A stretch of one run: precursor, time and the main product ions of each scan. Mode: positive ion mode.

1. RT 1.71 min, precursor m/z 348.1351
88.1129 | 999,
59.0613 | 416,
89.1161 | 36

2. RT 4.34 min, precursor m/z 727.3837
59.0614 | 999,
88.1129 | 296,
727.3865 | 133,
91.9334 | 22,
89.1162 | 21

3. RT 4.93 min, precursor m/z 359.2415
359.2419 | 999,
91.9300 | 58,
70.0659 | 38,
71.0863 | 37,
88.0766 | 31,
85.1022 | 30,
57.0707 | 26,
98.0321 | 23,
59.0612 | 22,
66.0032 | 20

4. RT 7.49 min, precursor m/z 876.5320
184.0740 | 999,
86.0972 | 186,
125.0003 | 133,
876.5277 | 98,
91.9291 | 35

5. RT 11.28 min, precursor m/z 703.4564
703.4565 | 999,
184.0734 | 291,
661.4288 | 50,
86.0973 | 40,
86.9739 | 37

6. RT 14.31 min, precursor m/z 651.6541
59.0614 | 999,
91.9302 | 126,
88.1127 | 112,
336.6006 | 23,
296.5073 | 22,
88.4404 | 20

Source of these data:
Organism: Homo sapiens
MS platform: Q-Exactive
Preparation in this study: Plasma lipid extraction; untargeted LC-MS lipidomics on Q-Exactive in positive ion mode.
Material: plasma
Method: positive mode LC-MS, Q-Exactive
Clinical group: early-stage lung cancer
Project: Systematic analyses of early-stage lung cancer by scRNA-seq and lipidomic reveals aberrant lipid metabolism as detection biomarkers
